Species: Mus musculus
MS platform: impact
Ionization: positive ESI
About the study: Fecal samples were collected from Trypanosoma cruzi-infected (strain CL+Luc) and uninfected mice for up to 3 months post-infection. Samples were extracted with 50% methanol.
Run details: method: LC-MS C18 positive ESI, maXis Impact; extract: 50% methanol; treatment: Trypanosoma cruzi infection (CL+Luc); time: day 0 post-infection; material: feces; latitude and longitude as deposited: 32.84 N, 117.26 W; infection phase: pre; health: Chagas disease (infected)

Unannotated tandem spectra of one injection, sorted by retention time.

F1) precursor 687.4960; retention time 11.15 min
[438.2898=100.0;447.2919=99.2;621.4204=95.0;409.2690=89.0;679.4592=88.7;496.3319=78.8;467.3114=78.4;389.2518=73.8;505.3328=70.6;563.3742=67.1]

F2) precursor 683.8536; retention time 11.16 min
[679.4584=100.0;447.2938=99.3;438.2887=93.7;505.3321=93.6;467.3099=89.2;621.4189=86.9;389.2524=84.1;563.3766=82.1;409.2690=68.3;117.0953=66.3]

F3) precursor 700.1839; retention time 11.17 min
[447.2929=100.0;563.3772=78.0;389.2533=77.1;117.0948=76.6;489.3233=74.4;438.2895=72.7;621.4165=72.5;505.3344=72.0;679.4563=72.0;467.3113=69.9]

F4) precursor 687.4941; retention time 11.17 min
[438.2897=100.0;447.2937=97.3;679.4573=88.1;467.3104=77.2;409.2684=77.1;563.3771=75.1;621.4169=72.5;496.3310=71.4;505.3337=70.1;389.2525=65.3]

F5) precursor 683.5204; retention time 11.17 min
[447.2936=100.0;679.4599=98.3;621.4194=79.3;389.2521=76.0;505.3349=75.1;409.2684=72.8;438.2894=69.7;563.3734=69.0;117.0951=67.4;175.1372=65.2]

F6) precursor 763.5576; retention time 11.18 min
[117.0949=100.0;175.1379=73.6;447.2923=68.9;497.3208=63.5;157.1252=61.2;563.3767=60.7;409.2730=57.6;233.1774=55.0;391.2306=47.9;468.3004=47.7]

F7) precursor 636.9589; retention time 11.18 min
[117.0947=100.0;226.9540=74.8;634.4228=72.6;453.2923=67.4;475.3037=66.7;115.0801=59.6;175.1362=57.8;482.3191=55.9;490.3151=55.6;511.3396=53.3]

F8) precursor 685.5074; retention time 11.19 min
[447.2937=100.0;505.3359=86.7;679.4603=85.3;621.4181=80.7;389.2545=69.4;563.3758=68.7;380.2484=59.5;438.2906=58.2;467.3110=54.3;117.0955=53.7]

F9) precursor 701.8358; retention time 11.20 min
[447.2931=100.0;460.3029=99.9;431.2827=98.3;117.0962=96.4;505.3366=96.1;489.3245=90.3;389.2529=88.2;433.2799=83.9;438.2916=83.9;621.4216=81.5]

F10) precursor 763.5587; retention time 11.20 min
[117.0951=100.0;175.1382=62.0;497.3234=52.5;447.2995=48.0;389.2507=42.0;233.1791=41.9;226.9544=41.2;115.0814=41.0;409.2704=40.5;739.4859=38.8]

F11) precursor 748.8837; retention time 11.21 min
[175.1361=100.0;117.0957=85.9;99.0859=67.0;157.1245=59.7;115.0814=58.1;563.3767=57.2;447.2916=54.8;389.2548=52.1;496.3299=51.3;621.4193=51.2]

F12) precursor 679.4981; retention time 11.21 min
[505.3375=100.0;117.0955=94.2;563.3768=94.2;175.1375=91.7;447.2965=83.5;621.4183=74.6;438.2930=63.0;389.2523=61.4;467.3122=51.7;409.2666=50.0]

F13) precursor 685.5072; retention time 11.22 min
[447.2935=100.0;679.4609=97.7;505.3362=96.0;621.4207=92.6;563.3776=92.1;389.2532=87.0;438.2905=79.9;467.3118=79.7;409.2693=76.7;117.0960=72.4]

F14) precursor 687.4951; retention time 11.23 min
[438.2911=100.0;409.2695=92.2;447.2953=88.1;467.3130=83.0;679.4615=80.6;505.3356=79.2;621.4208=75.1;389.2524=72.8;496.3336=70.6;563.3777=66.4]

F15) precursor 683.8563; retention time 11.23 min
[447.2953=100.0;679.4616=97.8;621.4194=80.0;505.3372=78.7;438.2914=75.0;563.3793=74.3;467.3119=72.2;389.2536=70.5;409.2696=69.7;496.3319=57.0]

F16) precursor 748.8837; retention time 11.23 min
[117.0964=100.0;505.3354=62.7;175.1374=55.8;233.1785=55.0;447.2938=52.1;737.5068=51.7;695.4584=47.3;157.1269=46.5;389.2532=45.7;438.2889=43.3]

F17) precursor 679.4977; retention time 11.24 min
[447.2957=100.0;505.3367=89.6;117.0959=87.9;175.1370=83.9;389.2540=76.2;563.3770=70.8;621.4207=59.3;233.1773=53.0;438.2899=51.9;467.3110=49.0]

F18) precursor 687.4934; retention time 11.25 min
[438.2896=100.0;447.2942=99.1;467.3102=95.9;679.4611=91.9;409.2691=88.1;621.4191=85.5;505.3352=80.6;496.3306=75.3;563.3757=72.5;389.2516=70.6]

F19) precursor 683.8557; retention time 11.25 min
[447.2946=100.0;438.2895=96.7;679.4592=94.5;621.4177=92.1;505.3347=91.9;409.2688=88.9;563.3773=86.6;389.2528=84.1;467.3112=81.6;380.2483=71.6]

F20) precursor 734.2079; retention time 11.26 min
[175.1365=100.0;447.2964=83.3;117.0954=81.3;687.1393=72.4;409.2694=60.4;389.2535=58.5;686.8010=58.5;395.2548=57.3;496.3351=55.9;687.4799=53.6]

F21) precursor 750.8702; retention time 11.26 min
[447.2938=100.0;505.3346=97.4;446.2859=94.8;504.3279=76.8;467.3097=76.4;417.2639=75.9;117.0954=75.8;475.3082=71.5;175.1375=68.3;389.2512=66.3]

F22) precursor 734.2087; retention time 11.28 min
[117.0950=100.0;175.1362=94.9;453.3000=94.3;687.1401=87.0;157.1281=80.6;447.2963=79.2;389.2540=76.6;505.3377=74.1;424.2729=64.6;679.4604=63.4]

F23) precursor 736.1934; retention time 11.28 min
[117.0967=100.0;453.2960=94.5;482.3167=85.0;438.2923=82.6;424.2745=82.4;467.3149=75.6;447.2944=70.6;679.4629=65.8;511.3360=63.6;709.4721=61.9]

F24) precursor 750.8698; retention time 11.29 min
[117.0956=100.0;505.3375=88.1;447.2962=77.2;446.2878=73.8;417.2675=72.0;475.3094=67.7;504.3308=66.1;737.5032=66.1;467.3130=63.9;562.3712=63.9]

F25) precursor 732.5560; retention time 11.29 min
[424.2753=100.0;453.2967=88.0;482.3182=85.8;679.4617=83.7;175.1389=77.6;117.0957=76.8;447.2940=75.0;621.4210=71.7;505.3389=71.5;467.3142=71.1]

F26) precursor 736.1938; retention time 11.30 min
[453.2960=100.0;424.2782=96.9;511.3359=95.4;438.2918=92.8;482.3187=86.2;467.3123=84.5;505.3379=82.2;117.0950=80.1;447.2942=77.2;679.4654=75.0]

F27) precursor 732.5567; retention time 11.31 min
[175.1371=100.0;453.2971=79.2;117.0963=72.4;438.2926=70.8;482.3186=70.1;467.3102=68.8;679.4604=68.2;709.4731=66.7;447.2960=66.0;651.4316=66.0]

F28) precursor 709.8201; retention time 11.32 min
[687.1398=100.0;686.8044=78.3;687.4761=57.7;706.4884=31.2;687.8035=29.2;706.8237=25.7;706.1474=19.3;688.1478=12.4;707.1553=11.2;707.4702=10.5]

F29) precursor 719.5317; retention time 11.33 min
[117.0954=100.0;716.4849=76.6;467.3077=71.4;447.2960=65.7;431.2804=64.6;621.4163=64.1;233.1754=60.5;157.1264=60.4;491.3216=59.9;389.2565=59.1]

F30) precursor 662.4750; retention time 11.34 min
[117.0947=100.0;497.3212=67.4;417.2668=65.1;396.2357=64.8;533.3482=62.0;233.1771=59.1;99.0854=54.4;226.9541=54.2;177.1155=53.7;439.2833=49.0]

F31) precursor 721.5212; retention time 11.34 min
[460.3016=100.0;489.3231=95.3;117.0951=93.1;431.2822=83.0;447.2940=78.7;438.2865=74.6;409.2698=73.8;467.3102=73.2;563.3754=71.9;175.1368=70.9]

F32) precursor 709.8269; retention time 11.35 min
[706.4846=100.0;706.8196=97.3;687.1373=90.3;686.8012=88.4;706.1478=77.6;687.4708=57.9;707.1517=48.2;687.8062=41.5;707.4819=29.9;688.1425=16.6]

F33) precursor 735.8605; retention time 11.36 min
[117.0959=100.0;482.3130=98.8;447.2936=89.7;438.2916=80.1;424.2737=76.2;175.1359=75.1;511.3374=74.4;505.3350=74.3;467.3111=71.7;709.4704=70.8]

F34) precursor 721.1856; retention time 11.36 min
[117.0955=100.0;431.2816=99.7;679.4571=93.4;460.3000=92.0;402.2611=81.2;438.2871=78.8;518.3466=74.9;621.4173=73.6;489.3230=73.3;433.2782=68.9]

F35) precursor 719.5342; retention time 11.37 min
[402.2597=100.0;175.1354=99.2;117.0954=88.4;563.3731=87.0;447.2924=86.0;679.4592=84.0;433.2776=83.9;467.3082=81.1;233.1794=79.2;505.3322=77.0]

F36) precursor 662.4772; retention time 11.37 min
[548.3506=100.0;409.2634=98.5;475.3136=87.4;177.1167=85.5;526.3391=84.4;468.3003=83.6;117.0958=82.5;505.3206=82.5;533.3460=77.3;563.3707=75.5]

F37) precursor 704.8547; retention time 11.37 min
[701.8156=100.0;703.2237=96.2;702.1498=88.5;701.4823=70.4;686.8024=51.1;687.1400=45.0;409.2665=41.8;702.9737=40.3;621.4203=38.0;702.4796=37.0]

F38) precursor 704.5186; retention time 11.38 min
[701.8188=100.0;447.2945=88.4;701.4813=85.2;505.3372=65.6;679.4618=64.9;117.0963=62.3;389.2546=61.3;702.9738=59.0;702.1510=58.4;467.3111=56.0]

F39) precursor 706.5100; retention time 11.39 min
[687.1398=100.0;679.4619=99.1;686.8054=93.4;447.2961=92.7;409.2729=85.1;467.3123=80.2;389.2535=78.8;703.2308=75.9;117.0960=69.3;702.9803=67.7]

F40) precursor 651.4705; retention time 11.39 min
[117.0956=100.0;648.9314=85.8;453.2959=77.6;649.1855=77.0;649.4362=71.6;648.4506=71.0;468.2956=70.1;540.3602=68.6;504.3271=67.5;519.3347=57.4]

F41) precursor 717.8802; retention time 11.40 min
[117.0962=100.0;175.1372=79.1;447.2944=70.1;438.2911=67.8;460.3058=63.4;679.4604=63.4;409.2721=62.7;380.2491=62.0;505.3384=61.7;665.4479=60.5]

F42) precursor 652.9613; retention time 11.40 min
[651.4427=100.0;475.3079=64.5;439.2850=60.1;511.3314=56.0;496.3343=55.0;388.2484=54.3;497.3248=53.1;117.0951=51.2;555.3648=48.1;446.2885=47.3]

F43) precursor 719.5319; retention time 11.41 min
[117.0955=100.0;447.2958=91.7;679.4669=84.9;175.1381=82.2;460.3047=76.2;438.2918=75.9;389.2552=75.6;467.3146=73.3;665.4480=71.7;431.2850=71.3]

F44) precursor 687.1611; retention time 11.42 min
[447.2971=100.0;679.4678=79.5;438.2928=78.7;117.0969=73.8;467.3138=70.6;409.2715=69.6;685.4598=69.5;505.3371=66.9;621.4209=65.8;496.3354=62.6]

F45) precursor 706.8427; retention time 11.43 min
[409.2717=100.0;467.3121=96.1;438.2919=92.2;679.4648=88.4;447.2974=79.7;505.3374=75.2;380.2510=73.1;496.3344=68.3;389.2535=68.0;563.3820=64.8]

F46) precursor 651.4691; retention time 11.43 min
[157.1291=100.0;447.2952=99.6;526.3500=95.8;649.4399=93.3;439.2831=90.0;453.2964=90.0;432.2777=88.8;482.3170=79.6;533.3521=78.7;133.0912=78.3]

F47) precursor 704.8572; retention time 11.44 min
[447.2965=100.0;505.3371=98.9;409.2710=89.2;563.3795=84.3;621.4194=82.7;679.4625=78.8;389.2546=76.8;438.2929=70.1;467.3141=67.6;496.3358=64.4]

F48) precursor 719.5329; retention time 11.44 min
[117.0963=100.0;467.3127=79.2;447.2957=73.1;505.3374=72.3;175.1385=70.5;679.4656=69.4;438.2943=67.0;563.3784=61.8;460.3064=61.0;402.2610=60.9]

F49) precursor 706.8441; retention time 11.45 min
[438.2921=100.0;409.2719=98.8;467.3124=95.1;496.3354=86.4;679.4651=77.4;447.2956=73.0;505.3388=66.6;389.2535=64.9;563.3821=61.6;380.2502=59.7]

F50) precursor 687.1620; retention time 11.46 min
[679.4639=100.0;685.4581=94.3;438.2917=88.9;447.2936=80.4;467.3123=80.0;621.4223=70.6;563.3782=67.6;496.3352=66.0;380.2527=60.6;409.2723=59.5]

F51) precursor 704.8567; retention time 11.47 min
[679.4630=100.0;447.2965=99.3;438.2913=80.2;467.3133=77.5;563.3806=76.2;505.3385=75.6;389.2558=74.9;496.3354=71.7;117.0964=71.3;621.4227=70.5]

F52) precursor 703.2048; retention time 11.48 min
[438.2922=100.0;679.4650=89.9;467.3112=83.2;409.2716=82.9;447.2987=81.4;505.3375=80.1;621.4227=71.6;496.3347=67.9;389.2549=66.9;563.3812=62.5]

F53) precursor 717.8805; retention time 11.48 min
[460.3052=100.0;117.0966=98.0;489.3269=90.4;621.4208=87.9;431.2872=87.1;679.4639=87.0;438.2912=86.1;467.3154=81.7;665.4510=80.7;433.2803=79.4]

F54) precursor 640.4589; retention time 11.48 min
[482.3222=100.0;475.3075=95.6;511.3446=83.6;410.2703=77.1;87.0503=64.7;175.1360=64.0;417.2739=60.4;496.3268=58.2;81.0382=56.7;391.2308=55.6]

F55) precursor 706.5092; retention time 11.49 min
[467.3132=100.0;438.2908=96.5;679.4638=91.3;496.3333=87.2;409.2709=86.2;447.2963=85.5;563.3795=80.7;389.2546=74.9;621.4206=74.5;505.3370=73.8]

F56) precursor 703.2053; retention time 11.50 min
[447.2967=100.0;679.4637=97.7;467.3122=93.9;438.2910=90.6;409.2717=86.7;389.2560=83.3;505.3369=82.8;496.3339=79.1;621.4195=71.8;563.3791=64.1]

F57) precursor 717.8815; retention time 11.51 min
[117.0955=100.0;489.3244=87.8;438.2920=82.8;447.2968=80.1;467.3141=72.2;460.3039=69.4;409.2698=68.1;402.2619=67.0;433.2814=66.0;431.2832=64.0]

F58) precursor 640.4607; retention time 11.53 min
[497.3341=100.0;460.3039=98.4;133.0896=84.0;518.3447=77.6;117.0971=76.4;467.3103=70.4;453.2961=69.2;583.3995=65.6;496.3372=64.4;504.3321=64.4]

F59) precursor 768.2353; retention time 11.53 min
[475.3054=100.0;117.0946=95.3;175.1375=94.1;446.2876=71.2;447.2923=65.1;409.2709=64.2;99.0865=60.8;695.4548=59.3;621.4230=57.2;753.5049=56.8]

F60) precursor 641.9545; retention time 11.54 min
[640.4087=100.0;438.2904=59.8;511.3337=53.3;432.2739=47.5;489.3288=46.2;467.3106=45.6;547.8690=41.3;525.3528=38.9;431.2834=38.2;433.2760=37.6]

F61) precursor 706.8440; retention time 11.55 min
[409.2702=100.0;438.2902=90.0;467.3114=89.3;447.2947=87.2;496.3318=84.8;679.4598=78.7;505.3362=76.4;563.3784=70.8;380.2489=69.4;389.2529=68.6]

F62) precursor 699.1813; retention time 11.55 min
[117.0956=100.0;447.2968=94.2;505.3354=91.6;563.3790=89.1;679.4611=78.0;389.2518=70.3;621.4166=69.3;175.1365=67.4;467.3138=62.8;409.2690=62.2]

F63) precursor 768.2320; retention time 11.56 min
[117.0964=100.0;175.1350=70.0;447.2937=60.8;505.3418=58.5;157.1268=56.0;475.3109=54.4;446.2904=54.1;409.2679=53.7;186.1278=52.8;563.3849=52.0]

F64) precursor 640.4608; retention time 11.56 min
[409.2697=100.0;117.0951=95.0;438.2930=89.8;496.3377=69.1;431.2816=68.8;460.3044=66.2;505.3304=58.9;421.2462=58.2;563.3619=55.7;410.2717=53.1]

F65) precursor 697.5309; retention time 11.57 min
[447.2953=100.0;438.2912=96.4;389.2557=90.3;117.0967=89.8;505.3361=72.5;175.1370=72.0;467.3118=69.1;496.3301=67.0;563.3748=64.9;380.2502=60.8]

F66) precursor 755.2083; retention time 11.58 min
[706.8247=100.0;453.2937=98.5;117.0970=92.0;706.1567=79.7;482.3182=77.7;706.4891=77.1;438.2909=76.9;175.1379=68.5;505.3357=68.3;737.5074=67.8]

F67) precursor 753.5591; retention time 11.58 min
[706.4880=100.0;482.3185=85.1;424.2766=74.8;175.1371=73.9;467.3171=65.8;117.0954=61.0;540.3619=59.4;511.3403=59.2;706.8306=58.2;438.2870=55.3]

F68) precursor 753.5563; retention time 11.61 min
[175.1358=100.0;117.0945=94.8;438.2903=92.6;621.4168=89.3;706.1493=85.2;409.2713=79.5;99.0862=78.5;424.2740=75.8;482.3168=75.8;447.2923=75.3]

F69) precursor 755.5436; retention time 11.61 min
[706.4906=100.0;424.2767=84.0;438.2907=80.8;496.3342=78.4;453.2941=72.5;737.5051=69.7;511.3377=66.7;117.0965=66.1;447.2937=64.7;706.1584=62.6]

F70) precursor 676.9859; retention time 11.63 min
[117.0960=100.0;584.3840=85.7;467.3109=75.3;613.4105=68.2;674.9518=67.5;438.2854=65.7;675.4424=65.7;554.3730=62.2;175.1359=60.2;612.4122=59.4]

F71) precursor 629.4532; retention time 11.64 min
[226.9543=100.0;438.2896=75.8;409.2713=68.4;496.3371=67.5;431.2807=59.1;380.2505=58.2;355.0746=50.1;518.3447=50.1;460.3047=49.2;447.2963=46.8]

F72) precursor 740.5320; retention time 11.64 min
[175.1360=100.0;409.2696=97.5;117.0955=94.6;373.2393=90.6;467.3067=88.8;447.2924=83.6;402.2620=78.5;431.7839=78.5;665.4473=78.3;505.3344=74.9]

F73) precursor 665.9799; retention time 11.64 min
[226.9542=100.0;663.6937=84.9;663.4377=68.3;641.4413=61.8;409.2700=60.7;664.1954=59.5;533.3503=59.0;158.9671=57.9;468.3055=55.1;505.3341=49.6]

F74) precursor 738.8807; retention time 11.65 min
[175.1370=100.0;117.0958=97.9;409.2715=90.5;375.2347=88.2;736.5031=87.3;491.3145=76.9;460.3034=75.5;373.2385=73.4;438.2874=72.1;467.3077=69.3]

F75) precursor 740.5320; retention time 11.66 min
[117.0958=100.0;460.3019=94.4;438.2913=82.1;489.3236=77.2;737.4994=74.9;467.3082=73.1;679.4658=72.0;496.3319=69.9;402.2600=64.9;518.3449=63.4]

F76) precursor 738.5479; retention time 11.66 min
[117.0952=100.0;489.3221=71.0;665.4421=70.1;735.4977=62.4;409.2686=60.4;563.3777=56.9;438.2916=56.8;380.2513=50.3;467.3096=50.1;447.2935=49.7]

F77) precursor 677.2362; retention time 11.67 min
[117.0953=100.0;475.3095=72.4;467.3095=67.6;554.3780=59.3;410.2650=55.5;439.2808=53.1;496.3347=53.1;584.3842=52.9;526.3393=52.6;175.1353=51.4]

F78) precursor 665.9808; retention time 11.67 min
[226.9546=100.0;496.3295=89.6;158.9691=86.1;504.3286=84.6;447.2932=78.3;583.3946=77.7;511.3403=75.4;663.6959=71.8;117.0943=69.7;438.2855=68.9]

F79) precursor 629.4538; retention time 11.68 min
[496.3325=100.0;438.2924=86.3;554.3746=82.8;380.2486=64.8;525.3514=56.2;454.2886=52.1;489.3252=50.1;595.3685=49.8;158.9685=49.2;226.9568=47.0]

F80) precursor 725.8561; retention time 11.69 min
[706.4895=100.0;706.1527=73.9;467.3110=66.7;438.2915=59.5;706.8250=57.6;496.3302=52.2;447.2950=50.3;679.4587=50.1;525.3537=47.2;409.2724=46.3]

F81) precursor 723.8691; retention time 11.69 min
[721.4937=100.0;721.1636=85.4;720.8246=77.5;505.3329=76.3;496.3304=71.8;679.4588=71.1;117.0959=69.1;706.4891=65.3;447.2968=61.0;438.2898=60.4]

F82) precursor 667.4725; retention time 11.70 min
[665.9604=100.0;226.9548=30.9;446.2865=28.6;554.3781=26.3;525.3566=24.9;496.3263=23.6;554.8787=22.5;389.2524=22.5;562.3763=22.1;438.2915=21.9]

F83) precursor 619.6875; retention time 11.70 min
[617.3945=100.0;505.3408=81.9;519.3303=80.2;380.2515=70.9;525.3495=69.6;617.9125=67.9;490.3153=67.5;99.0869=64.6;467.3138=63.7;554.3793=61.6]

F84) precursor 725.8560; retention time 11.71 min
[447.2950=100.0;438.2923=97.5;467.3148=83.8;706.4889=83.4;496.3326=82.7;117.0957=80.9;505.3351=77.1;389.2540=76.5;679.4645=71.2;409.2684=63.6]

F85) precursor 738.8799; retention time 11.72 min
[117.0967=100.0;460.3019=67.8;679.4681=62.8;467.3101=61.5;489.3253=61.4;438.2929=60.8;736.7413=60.4;389.2526=60.2;447.2978=59.6;518.3464=59.1]

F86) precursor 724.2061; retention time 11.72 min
[467.3132=100.0;621.4218=84.9;438.2908=81.6;447.2950=75.8;496.3319=75.4;505.3352=75.0;679.4611=74.8;389.2535=73.8;525.3528=71.4;563.3804=69.8]

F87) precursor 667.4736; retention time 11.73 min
[665.9536=100.0;446.2930=36.4;226.9545=34.8;525.3489=32.5;233.1788=30.4;117.0967=29.0;621.4219=27.1;554.8713=25.0;533.8622=24.0;505.3354=23.6]

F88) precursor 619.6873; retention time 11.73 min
[617.4075=100.0;525.8525=34.8;380.7493=32.6;409.2708=32.6;447.2955=32.0;461.2910=32.0;496.3249=32.0;467.3090=30.7;438.2989=29.1;371.2470=28.2]

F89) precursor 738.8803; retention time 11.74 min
[117.0949=100.0;433.2797=92.5;431.2831=92.2;489.3242=89.2;438.2905=76.2;723.4830=75.8;736.7438=75.3;621.4188=73.0;402.2623=70.7;467.3118=69.3]

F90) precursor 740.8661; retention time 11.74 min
[489.3221=100.0;460.3050=98.7;737.5015=94.8;438.2902=84.9;467.3086=80.7;431.2849=80.6;518.3453=74.4;723.4874=70.8;496.3299=69.2;117.0958=67.8]

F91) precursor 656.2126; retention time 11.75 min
[461.2921=100.0;395.2565=84.1;511.3388=80.3;591.3885=74.1;453.2961=71.7;475.3141=70.6;653.1825=70.2;226.9527=69.4;533.8480=69.4;417.2698=66.3]

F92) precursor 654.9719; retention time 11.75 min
[652.4391=100.0;482.3196=94.1;410.2564=89.3;424.2765=75.9;540.3634=73.5;175.1373=73.1;651.9442=73.1;453.2940=70.4;497.3245=68.4;511.3407=68.4]

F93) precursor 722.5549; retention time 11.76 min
[438.2889=100.0;467.3111=87.3;496.3307=78.1;447.2938=72.2;505.3353=72.2;679.4608=70.9;409.2672=69.2;117.0951=67.0;621.4173=65.5;525.3530=60.4]

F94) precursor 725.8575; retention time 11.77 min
[438.2894=100.0;467.3095=93.7;409.2679=91.7;447.2914=86.7;679.4579=85.3;496.3308=81.8;525.3495=71.3;389.2505=70.2;505.3331=67.9;621.4190=67.3]

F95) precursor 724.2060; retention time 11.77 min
[438.2885=100.0;447.2928=95.4;679.4619=93.4;505.3320=90.7;467.3087=88.7;409.2673=84.0;621.4164=83.6;563.3757=78.5;117.0955=76.5;389.2508=75.7]

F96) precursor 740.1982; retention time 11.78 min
[460.3042=100.0;447.2922=86.8;518.3439=86.4;489.3207=78.5;737.4937=78.5;117.0949=77.1;496.3289=71.3;402.2608=70.9;373.2380=68.0;431.2804=67.0]

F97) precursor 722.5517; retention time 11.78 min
[409.2682=100.0;496.3308=99.5;467.3101=93.2;438.2894=91.2;621.4155=84.3;447.2917=82.2;679.4576=81.8;525.3496=73.3;389.2506=72.3;505.3348=68.5]

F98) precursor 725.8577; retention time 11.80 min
[438.2894=100.0;467.3086=87.8;409.2690=85.6;496.3311=85.0;621.4166=78.7;525.3517=77.9;505.3355=76.3;679.4562=68.0;447.2927=67.3;389.2530=66.4]

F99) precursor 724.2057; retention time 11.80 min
[447.2939=100.0;467.3100=98.8;438.2891=97.8;409.2674=95.1;679.4589=89.8;621.4182=82.8;505.3352=81.2;496.3294=76.2;117.0954=74.9;563.3761=71.4]

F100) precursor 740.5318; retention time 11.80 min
[460.2998=100.0;489.3223=99.9;438.2871=92.1;737.4989=90.0;467.3094=88.6;563.3778=85.6;117.0958=81.2;447.2923=80.6;402.2604=75.7;431.2811=75.4]
